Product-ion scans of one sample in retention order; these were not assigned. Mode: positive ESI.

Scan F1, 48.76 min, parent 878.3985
72.045: 6.01 | 72.082: 3.63 | 87.045: 3.76 | 100.076: 25.83 | 116.053: 6.54 | 139.021: 3.59 | 193.068: 3.81 | 195.084: 20.63 | 227.200: 6.82 | 343.173: 18.48 | 344.176: 4.38 | 358.196: 100.00 | 359.199: 23.55 | 360.196: 4.81 | 389.160: 7.37 | 401.124: 3.82 | 416.147: 16.70 | 417.150: 4.61

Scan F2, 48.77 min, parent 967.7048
133.086: 10.09 | 195.084: 8.37 | 199.169: 5.64 | 225.043: 8.40 | 227.201: 57.57 | 228.204: 12.57 | 255.232: 6.45 | 285.010: 10.03 | 299.061: 12.54 | 307.263: 11.45 | 308.266: 5.62 | 316.321: 6.92 | 343.173: 5.97 | 355.070: 7.35 | 358.196: 100.00 | 359.028: 10.74 | 359.199: 9.35 | 389.160: 17.53

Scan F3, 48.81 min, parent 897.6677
195.084: 9.94 | 199.169: 4.62 | 227.200: 9.52 | 255.232: 8.52 | 283.263: 3.68 | 343.173: 9.81 | 344.176: 3.53 | 358.196: 100.00 | 359.199: 46.00 | 360.195: 15.11 | 361.196: 3.12 | 389.160: 13.13 | 390.163: 6.06 | 391.158: 3.30 | 411.142: 4.05 | 457.263: 3.07 | 512.227: 4.05

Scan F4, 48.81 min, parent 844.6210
175.133: 100.00 | 177.112: 19.45 | 225.043: 27.22 | 227.200: 67.38 | 233.175: 51.46 | 255.232: 45.85 | 264.268: 34.35 | 278.284: 61.38 | 299.061: 37.35 | 307.263: 95.75 | 308.266: 23.77 | 311.258: 43.90 | 313.273: 91.94 | 323.255: 21.23 | 355.070: 23.03 | 359.027: 25.59 | 769.306: 29.59 | 770.311: 19.21

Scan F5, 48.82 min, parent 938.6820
133.086: 12.00 | 149.023: 7.57 | 175.133: 7.78 | 195.084: 10.06 | 199.169: 13.13 | 225.043: 8.23 | 227.201: 33.91 | 278.284: 8.34 | 299.061: 11.52 | 307.263: 10.71 | 309.279: 11.08 | 313.274: 6.72 | 343.171: 7.78 | 358.196: 100.00 | 359.199: 25.93 | 389.160: 15.30 | 546.504: 16.81 | 547.508: 10.86

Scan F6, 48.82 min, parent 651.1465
135.081: 3.09 | 157.122: 8.11 | 175.133: 20.65 | 227.201: 8.40 | 233.175: 9.23 | 243.087: 3.74 | 252.268: 5.36 | 264.268: 100.00 | 265.272: 37.67 | 266.277: 5.00 | 278.284: 93.41 | 279.287: 75.78 | 280.291: 10.79 | 282.279: 3.34 | 362.236: 3.87

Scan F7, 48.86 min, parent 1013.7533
149.023: 45.97 | 157.122: 37.26 | 175.133: 62.35 | 225.043: 79.93 | 227.200: 35.55 | 238.253: 40.09 | 264.268: 61.62 | 270.279: 63.43 | 278.284: 98.49 | 282.279: 100.00 | 299.062: 87.70 | 307.263: 63.09 | 313.274: 35.84 | 355.068: 48.22 | 358.196: 86.57 | 359.027: 51.66 | 605.562: 73.78 | 623.573: 39.18

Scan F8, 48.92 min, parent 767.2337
175.133: 8.03 | 227.201: 99.41 | 228.204: 69.58 | 229.207: 21.55 | 233.175: 3.12 | 255.232: 100.00 | 256.235: 80.32 | 257.238: 27.54 | 278.284: 6.26 | 307.263: 3.52

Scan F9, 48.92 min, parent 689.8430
149.023: 15.20 | 157.122: 19.06 | 171.138: 12.96 | 175.133: 48.95 | 184.073: 100.00 | 227.201: 50.44 | 233.175: 20.14 | 255.232: 6.41 | 264.269: 7.24 | 268.263: 7.77 | 278.284: 10.75 | 282.279: 23.16 | 299.062: 8.83 | 307.263: 11.06 | 309.279: 13.65 | 357.067: 7.29 | 590.512: 8.01 | 591.516: 9.13

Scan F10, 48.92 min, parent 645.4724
149.023: 15.17 | 157.122: 19.65 | 171.138: 38.99 | 175.133: 50.83 | 176.136: 5.80 | 227.200: 40.45 | 233.175: 21.45 | 255.232: 6.31 | 264.268: 100.00 | 265.273: 17.20 | 276.268: 31.74 | 278.284: 30.69 | 290.284: 27.42 | 307.263: 6.77 | 309.278: 54.25 | 310.282: 10.05 | 362.139: 7.24 | 621.418: 5.86

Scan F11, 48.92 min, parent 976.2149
149.024: 20.59 | 175.133: 23.77 | 219.174: 31.96 | 225.043: 21.30 | 227.200: 24.16 | 238.253: 17.91 | 264.268: 36.16 | 278.284: 68.26 | 299.061: 26.68 | 307.263: 29.61 | 457.186: 62.06 | 458.188: 18.55 | 513.247: 17.92 | 569.316: 18.09 | 696.305: 22.74 | 817.216: 15.81 | 832.240: 100.00 | 833.244: 50.88

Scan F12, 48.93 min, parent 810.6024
113.060: 6.90 | 115.076: 14.31 | 117.091: 16.67 | 133.086: 6.00 | 149.023: 14.40 | 175.133: 11.01 | 199.169: 22.06 | 200.173: 8.44 | 227.201: 100.00 | 228.204: 21.51 | 255.232: 97.36 | 256.235: 25.78 | 283.263: 19.49 | 284.266: 13.35 | 311.258: 20.68 | 313.273: 30.44 | 314.277: 6.45 | 549.488: 10.64

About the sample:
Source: Theonella swinhoei
Acquired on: Q Exactive
Strain: yellow chemotype
Data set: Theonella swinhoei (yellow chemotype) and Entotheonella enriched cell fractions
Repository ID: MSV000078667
